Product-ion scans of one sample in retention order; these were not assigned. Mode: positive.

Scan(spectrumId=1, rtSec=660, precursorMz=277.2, peakList=[(263.0, 5), (262.1, 8), (261.0, 11), (260.0, 10), (259.0, 100), (258.1, 26), (250.1, 7), (249.0, 12), (248.0, 19), (247.0, 13), (234.9, 10), (234.1, 5), (233.1, 6), (216.8, 46), (210.9, 11), (198.9, 23), (174.8, 11), (160.9, 6)])

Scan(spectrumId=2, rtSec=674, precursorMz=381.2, peakList=[(372.0, 30), (364.2, 27), (363.0, 100), (362.1, 48), (359.7, 14), (350.9, 31), (345.0, 13), (336.0, 24), (333.0, 14), (329.8, 13), (321.0, 88), (303.0, 22), (300.0, 36), (290.9, 16), (278.9, 39), (261.0, 18), (219.0, 17), (200.9, 16)])

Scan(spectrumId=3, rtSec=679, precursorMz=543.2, peakList=[(526.2, 17), (525.1, 57), (524.0, 23), (512.8, 20), (498.2, 12), (484.1, 12), (483.1, 56), (482.0, 12), (441.0, 16), (423.0, 12), (382.0, 13), (381.0, 100), (380.3, 12), (362.9, 58), (338.9, 28), (321.0, 22), (278.9, 28), (260.9, 15)])

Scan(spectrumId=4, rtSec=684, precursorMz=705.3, peakList=[(687.3, 12), (686.3, 16), (685.3, 25), (667.4, 6), (661.4, 10), (660.4, 12), (659.4, 26), (645.2, 12), (641.3, 4), (627.3, 14), (626.3, 39), (625.3, 100), (563.5, 5), (543.2, 8), (536.2, 4), (535.3, 19), (534.3, 5), (491.2, 6)])

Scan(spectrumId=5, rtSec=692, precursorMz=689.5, peakList=[(671.3, 42), (670.4, 27), (645.4, 31), (644.4, 56), (630.2, 24), (629.1, 87), (612.3, 23), (611.3, 100), (610.4, 58), (609.4, 12), (535.2, 17), (528.1, 16), (527.1, 89), (520.3, 15), (510.1, 18), (509.1, 80), (365.1, 24), (347.1, 20)])

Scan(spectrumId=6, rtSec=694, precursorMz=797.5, peakList=[(780.3, 42), (779.3, 100), (769.4, 4), (754.4, 5), (753.4, 9), (752.4, 4), (751.4, 8), (686.3, 3), (685.3, 3), (684.3, 4), (651.2, 9), (650.3, 25), (628.2, 6)])

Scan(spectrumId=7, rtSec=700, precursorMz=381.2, peakList=[(364.1, 51), (363.0, 100), (362.0, 52), (352.2, 15), (351.0, 12), (345.1, 15), (344.0, 11), (338.1, 14), (337.1, 19), (336.0, 20), (320.9, 61), (311.6, 20), (296.0, 17), (285.0, 10), (270.0, 16), (253.1, 15), (218.8, 43), (200.8, 36)])

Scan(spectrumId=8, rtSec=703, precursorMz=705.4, peakList=[(688.4, 9), (687.3, 33), (686.4, 31), (685.3, 15), (661.4, 20), (660.4, 29), (659.4, 16), (645.4, 7), (644.9, 16), (628.4, 8), (627.3, 37), (626.3, 100), (625.3, 52), (543.0, 12), (536.2, 10), (535.3, 13), (534.3, 8), (525.0, 7)])

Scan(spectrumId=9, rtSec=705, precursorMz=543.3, peakList=[(526.2, 27), (525.1, 52), (524.0, 26), (499.2, 7), (498.3, 8), (484.1, 14), (483.1, 47), (482.4, 6), (382.1, 9), (381.0, 100), (380.1, 12), (364.1, 7), (363.0, 40), (362.1, 11), (339.1, 8), (321.0, 7), (319.5, 8), (278.9, 9)])

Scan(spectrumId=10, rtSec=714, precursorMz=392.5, peakList=[(378.2, 27), (377.2, 100), (376.3, 7), (375.2, 13), (363.2, 6), (361.3, 9), (360.2, 24), (348.2, 8), (308.2, 5), (295.1, 10), (292.2, 5), (253.0, 14), (252.0, 22), (239.0, 20), (238.0, 18), (230.1, 16), (175.0, 15), (161.0, 8)])

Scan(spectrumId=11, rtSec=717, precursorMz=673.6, peakList=[(656.4, 10), (655.3, 28), (637.3, 6), (630.4, 26), (629.4, 72), (615.3, 7), (611.4, 5), (596.4, 30), (595.4, 100), (551.4, 3), (520.3, 5), (519.3, 22), (483.3, 4), (476.3, 4), (475.3, 15), (431.2, 4), (425.2, 4)])

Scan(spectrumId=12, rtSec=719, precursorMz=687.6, peakList=[(670.4, 12), (669.3, 34), (651.3, 7), (644.4, 28), (643.4, 76), (629.2, 11), (625.4, 6), (610.3, 32), (609.4, 100), (527.2, 5), (520.3, 7), (519.3, 27), (509.1, 4), (497.3, 5), (476.2, 3), (475.2, 14), (439.2, 4), (431.2, 3)])

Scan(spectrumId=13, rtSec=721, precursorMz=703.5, peakList=[(686.3, 4), (685.3, 14), (660.3, 4), (659.3, 12), (626.3, 24), (625.3, 100), (535.2, 8), (491.2, 3)])

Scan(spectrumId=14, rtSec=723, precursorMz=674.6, peakList=[(656.4, 11), (655.3, 29), (637.4, 6), (631.4, 7), (630.4, 28), (629.4, 75), (615.3, 8), (611.4, 4), (597.4, 8), (596.3, 34), (595.3, 100), (551.3, 3), (520.2, 7), (519.2, 21), (483.3, 5), (476.3, 4), (475.3, 13), (425.2, 4)])

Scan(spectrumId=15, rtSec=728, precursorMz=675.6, peakList=[(657.3, 10), (656.3, 35), (638.4, 7), (632.4, 4), (631.4, 20), (630.4, 84), (629.4, 4), (616.3, 9), (612.3, 6), (597.4, 23), (596.4, 100), (595.4, 19), (521.3, 4), (520.3, 19), (519.3, 7), (484.3, 4), (476.3, 11), (475.3, 5)])

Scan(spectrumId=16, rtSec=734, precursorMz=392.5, peakList=[(378.2, 27), (377.2, 100), (376.3, 6), (375.2, 14), (363.2, 6), (361.2, 8), (360.2, 23), (348.2, 8), (308.2, 5), (295.1, 10), (292.2, 5), (253.1, 14), (252.1, 22), (239.0, 20), (238.0, 19), (230.1, 16), (175.0, 14), (161.0, 8)])

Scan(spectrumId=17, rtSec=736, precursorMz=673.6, peakList=[(656.3, 11), (655.3, 29), (637.4, 7), (630.4, 25), (629.4, 71), (615.3, 7), (611.4, 5), (596.4, 30), (595.3, 100), (551.4, 3), (520.3, 5), (519.3, 21), (483.3, 5), (476.2, 4), (475.2, 14), (431.2, 4), (425.3, 4)])

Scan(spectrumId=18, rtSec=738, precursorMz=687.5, peakList=[(670.4, 13), (669.3, 36), (651.3, 7), (644.4, 27), (643.4, 71), (642.9, 3), (629.3, 9), (625.4, 6), (610.3, 30), (609.4, 100), (527.2, 4), (520.3, 6), (519.3, 26), (497.3, 4), (476.3, 3), (475.2, 14), (439.2, 4), (431.2, 4)])

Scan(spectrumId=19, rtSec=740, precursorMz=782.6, peakList=[(765.3, 28), (764.4, 47), (763.4, 100), (753.3, 6), (738.4, 3), (737.4, 8), (736.4, 5), (735.4, 8), (669.4, 4), (668.4, 3), (636.3, 7), (635.4, 9), (634.3, 23), (624.3, 4), (612.3, 5), (522.3, 4)])

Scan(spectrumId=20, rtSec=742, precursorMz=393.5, peakList=[(379.2, 13), (378.2, 28), (377.2, 100), (376.2, 6), (375.2, 14), (364.3, 6), (361.2, 9), (360.2, 24), (348.2, 7), (308.2, 6), (295.1, 10), (253.1, 16), (252.0, 23), (239.0, 20), (238.0, 20), (230.1, 17), (175.0, 15), (161.0, 9)])

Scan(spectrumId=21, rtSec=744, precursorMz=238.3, peakList=[(224.0, 16), (223.0, 20), (222.0, 36), (221.0, 40), (220.0, 30), (212.0, 12), (211.0, 97), (210.0, 91), (209.0, 13), (196.0, 10), (195.0, 15), (193.0, 16), (170.9, 44), (146.9, 11), (145.9, 12), (144.9, 17), (118.9, 13), (91.8, 100)])

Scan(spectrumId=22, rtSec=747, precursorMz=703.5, peakList=[(686.4, 8), (685.3, 21), (667.3, 4), (660.4, 7), (659.3, 17), (626.3, 25), (625.2, 100), (536.3, 4), (535.2, 11), (491.2, 5)])

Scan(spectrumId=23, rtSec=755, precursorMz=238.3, peakList=[(224.0, 15), (223.0, 20), (222.0, 36), (221.0, 42), (220.0, 31), (212.0, 12), (211.0, 100), (210.0, 100), (209.0, 11), (196.0, 12), (194.9, 15), (193.0, 15), (170.9, 47), (146.9, 10), (145.9, 13), (144.9, 16), (118.9, 13), (91.8, 100)])

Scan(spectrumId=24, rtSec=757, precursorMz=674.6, peakList=[(656.4, 12), (655.4, 29), (637.4, 5), (631.4, 7), (630.4, 27), (629.4, 73), (615.3, 7), (611.4, 5), (597.3, 7), (596.3, 35), (595.3, 100), (520.3, 6), (519.2, 24), (483.2, 5), (476.2, 4), (475.3, 13), (431.2, 3), (425.3, 4)])

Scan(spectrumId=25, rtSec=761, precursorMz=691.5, peakList=[(673.3, 19), (672.3, 53), (646.4, 36), (631.2, 25), (630.1, 95), (613.3, 36), (612.3, 100), (611.3, 24), (536.2, 15), (529.2, 20), (528.1, 76), (527.2, 28), (511.1, 15), (510.2, 73), (509.2, 31), (366.1, 15), (365.1, 17), (347.0, 15)])

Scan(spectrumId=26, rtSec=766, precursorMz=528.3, peakList=[(510.1, 7), (509.1, 27), (468.1, 13), (467.1, 64), (366.0, 12), (365.1, 86), (348.0, 14), (347.1, 100)])

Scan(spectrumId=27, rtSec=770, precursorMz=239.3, peakList=[(225.0, 13), (224.0, 18), (223.0, 27), (222.0, 43), (221.0, 44), (220.0, 25), (212.0, 21), (211.0, 100), (210.0, 98), (196.0, 12), (194.9, 16), (193.0, 13), (170.9, 47), (146.9, 12), (145.9, 11), (144.9, 15), (118.9, 13), (91.8, 97)])

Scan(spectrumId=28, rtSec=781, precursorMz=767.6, peakList=[(750.3, 42), (749.4, 100), (739.4, 8), (738.4, 13), (724.4, 4), (723.4, 8), (722.3, 5), (721.3, 7), (706.4, 3), (669.3, 4), (624.3, 4), (621.4, 9), (620.3, 26), (612.3, 4), (523.3, 4), (522.3, 4)])

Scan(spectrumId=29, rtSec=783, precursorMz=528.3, peakList=[(510.1, 6), (509.1, 27), (468.1, 13), (467.1, 64), (366.1, 13), (365.1, 85), (348.0, 15), (347.0, 100)])

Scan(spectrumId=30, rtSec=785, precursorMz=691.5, peakList=[(672.4, 38), (646.4, 23), (631.2, 26), (630.2, 100), (613.3, 22), (612.3, 66), (611.3, 15), (536.2, 12), (529.2, 20), (528.1, 75), (527.2, 28), (511.1, 17), (510.1, 71), (509.2, 27), (366.1, 14), (365.1, 15), (348.0, 13), (347.1, 14)])

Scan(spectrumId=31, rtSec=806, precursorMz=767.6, peakList=[(750.3, 46), (749.3, 100), (739.4, 8), (738.4, 14), (724.4, 4), (723.4, 9), (722.4, 6), (721.3, 8), (707.2, 4), (706.3, 4), (669.3, 4), (654.4, 3), (624.3, 3), (621.4, 10), (620.3, 26), (612.3, 5), (523.2, 4), (522.3, 5)])

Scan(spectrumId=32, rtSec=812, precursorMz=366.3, peakList=[(348.0, 7), (347.0, 46), (335.0, 3), (306.0, 6), (305.0, 50), (275.0, 4), (203.9, 7), (202.9, 100), (184.9, 9)])

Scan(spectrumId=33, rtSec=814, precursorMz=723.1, peakList=[(705.4, 33), (704.3, 74), (703.4, 100), (694.3, 7), (686.4, 18), (685.4, 16), (679.4, 8), (678.4, 27), (677.4, 41), (663.3, 8), (661.5, 12), (660.5, 9), (659.5, 17), (569.3, 12), (567.4, 10), (554.4, 9), (553.3, 32), (509.3, 8)])

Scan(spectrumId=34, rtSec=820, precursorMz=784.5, peakList=[(767.3, 11), (766.3, 36), (765.3, 100), (755.4, 5), (740.4, 4), (739.4, 10), (738.4, 4), (737.4, 7), (637.3, 7), (636.3, 25), (635.4, 4)])

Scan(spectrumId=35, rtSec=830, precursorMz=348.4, peakList=[(332.1, 22), (331.1, 55), (330.1, 46), (329.1, 17), (321.3, 20), (320.2, 48), (319.1, 24), (306.1, 23), (292.1, 17), (291.1, 27), (275.1, 27), (257.0, 32), (240.2, 15), (230.1, 19), (229.1, 100), (227.0, 17), (200.0, 22), (184.9, 61)])

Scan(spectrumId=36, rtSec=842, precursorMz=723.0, peakList=[(705.4, 36), (704.4, 54), (703.4, 100), (686.3, 12), (685.3, 23), (679.4, 7), (678.4, 21), (677.4, 38), (663.3, 10), (661.4, 11), (660.4, 7), (659.4, 14), (643.4, 6), (569.4, 10), (567.4, 7), (553.2, 19), (551.3, 6), (509.3, 7)])

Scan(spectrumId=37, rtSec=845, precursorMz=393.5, peakList=[(379.2, 11), (378.2, 29), (377.2, 100), (376.2, 8), (375.2, 15), (363.2, 7), (361.3, 9), (360.2, 22), (348.2, 8), (308.2, 6), (295.1, 11), (253.1, 16), (252.0, 25), (239.0, 22), (238.0, 23), (230.1, 16), (175.0, 16), (160.9, 9)])

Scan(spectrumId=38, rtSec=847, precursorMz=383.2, peakList=[(366.0, 54), (365.1, 100), (364.1, 81), (355.1, 17), (354.0, 20), (352.9, 28), (352.0, 29), (339.9, 27), (339.0, 26), (338.0, 37), (337.0, 16), (322.9, 58), (321.9, 22), (308.3, 14), (301.8, 16), (300.9, 20), (292.9, 21), (220.1, 14)])

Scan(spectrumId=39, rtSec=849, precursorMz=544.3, peakList=[(527.1, 16), (526.1, 24), (525.0, 47), (514.0, 13), (513.2, 15), (485.1, 15), (484.0, 35), (483.0, 56), (456.9, 17), (454.0, 13), (441.0, 17), (383.0, 15), (382.1, 19), (381.0, 100), (364.9, 13), (362.9, 52), (338.9, 31), (278.9, 14)])

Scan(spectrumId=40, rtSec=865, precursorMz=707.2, peakList=[(690.3, 5), (689.3, 14), (688.4, 5), (687.4, 9), (663.4, 4), (662.4, 3), (661.2, 7), (647.2, 5), (646.3, 6), (645.3, 7), (628.4, 4), (627.3, 14), (565.5, 3), (553.3, 5), (365.1, 100)])

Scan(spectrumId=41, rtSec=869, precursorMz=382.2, peakList=[(365.1, 61), (364.0, 71), (363.0, 100), (352.9, 15), (352.0, 14), (351.0, 31), (338.9, 23), (337.9, 22), (337.1, 22), (336.1, 13), (322.9, 32), (321.0, 58), (308.5, 24), (303.0, 14), (290.9, 18), (278.9, 22), (218.9, 32), (200.9, 29)])

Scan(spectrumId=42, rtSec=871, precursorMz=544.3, peakList=[(527.1, 17), (526.1, 25), (525.1, 41), (514.1, 15), (513.0, 14), (498.9, 20), (484.9, 19), (483.9, 34), (483.0, 60), (456.1, 13), (440.9, 17), (422.9, 14), (383.0, 21), (381.9, 15), (381.0, 100), (363.0, 46), (338.8, 27), (278.9, 17)])

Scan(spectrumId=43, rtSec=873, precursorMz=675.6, peakList=[(657.3, 13), (656.3, 38), (638.3, 9), (632.4, 4), (631.4, 19), (630.4, 87), (629.2, 5), (616.3, 9), (612.4, 6), (598.4, 4), (597.3, 25), (596.3, 100), (595.4, 21), (521.2, 6), (520.3, 21), (519.2, 8), (476.3, 11), (475.2, 4)])

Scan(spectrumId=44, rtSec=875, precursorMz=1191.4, peakList=[(1174.4, 3), (1173.2, 10), (1172.3, 3), (1171.5, 4), (1132.2, 39), (1131.2, 100), (1130.6, 4), (1071.2, 6), (1030.3, 25), (1029.2, 67), (1012.3, 8), (1011.2, 22), (868.2, 8), (867.2, 33), (849.1, 9), (705.2, 8), (687.2, 4)])

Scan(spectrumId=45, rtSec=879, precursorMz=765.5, peakList=[(747.3, 8), (746.3, 8), (738.4, 33), (737.4, 100), (736.4, 27), (722.4, 8), (721.4, 7), (690.2, 7), (668.3, 7), (654.3, 6), (653.3, 17), (652.3, 6), (624.3, 6), (610.3, 10), (609.4, 8), (608.3, 13), (509.3, 10), (495.3, 7)])

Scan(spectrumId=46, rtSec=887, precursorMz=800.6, peakList=[(783.3, 6), (782.3, 29), (781.3, 100), (772.4, 9), (771.3, 18), (756.4, 4), (755.4, 10), (754.4, 4), (753.3, 8), (688.3, 4), (687.4, 5), (686.3, 5), (653.3, 5), (652.3, 20), (651.3, 6), (642.3, 3), (630.3, 4)])

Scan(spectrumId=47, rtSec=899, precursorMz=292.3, peakList=[(278.1, 33), (277.0, 98), (276.1, 42), (275.0, 64), (274.0, 100), (273.1, 27), (265.1, 16), (264.0, 65), (263.0, 100), (262.1, 33), (260.0, 21), (250.0, 19), (249.0, 14), (225.0, 57), (184.0, 33), (160.9, 22), (143.9, 14), (134.8, 77)])

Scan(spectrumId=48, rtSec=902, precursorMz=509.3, peakList=[(492.1, 4), (491.1, 12), (490.1, 5), (479.2, 3), (475.2, 8), (448.9, 4), (348.0, 13), (347.0, 100), (329.0, 10)])

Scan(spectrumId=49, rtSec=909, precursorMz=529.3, peakList=[(512.1, 4), (511.1, 16), (510.1, 46), (498.2, 4), (470.1, 4), (469.1, 22), (468.1, 86), (467.1, 14), (438.1, 3), (367.1, 20), (366.1, 85), (365.1, 47), (349.0, 23), (348.1, 100), (347.1, 59)])

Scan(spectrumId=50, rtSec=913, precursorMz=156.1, peakList=[(138.8, 6), (137.9, 11), (136.9, 4), (129.8, 5), (128.9, 11), (127.9, 3), (126.8, 4), (112.9, 7), (111.8, 100), (110.9, 3), (109.9, 11), (96.7, 7), (73.8, 9)])

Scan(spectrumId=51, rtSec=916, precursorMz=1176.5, peakList=[(1158.3, 6), (1157.3, 14), (1117.3, 12), (1116.3, 36), (1115.3, 100), (1015.2, 10), (1014.2, 38), (1013.2, 79), (996.2, 15), (995.2, 39), (852.3, 18), (851.2, 52), (834.3, 9), (833.2, 29), (690.2, 7), (689.1, 29), (671.2, 19), (509.2, 8)])

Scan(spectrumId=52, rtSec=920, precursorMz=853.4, peakList=[(835.3, 8), (834.2, 18), (794.3, 5), (793.2, 28), (792.2, 100), (791.2, 8), (691.2, 20), (690.2, 66), (689.2, 18), (673.3, 13), (672.1, 44), (671.2, 12), (529.2, 8), (528.2, 32), (527.2, 26), (511.1, 6), (510.1, 21), (509.1, 16)])

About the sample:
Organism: Streptomyces sp. MS 110128
MS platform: LTQ FT
Study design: A survey of about 40 microbial strains from around the world, each sampled directly from the culture by real-time flow-probe mass spectrometry. The runs differ mainly by species and strain, with no treatment design.
Material: microbial culture
Method: flow-probe liquid microjunction sampling, LTQ FT, MS1
Project: 40 Microbial Strains Worldwide Real-Time Metabolomics Using Flow-Probe Raw Thermo Files
MassIVE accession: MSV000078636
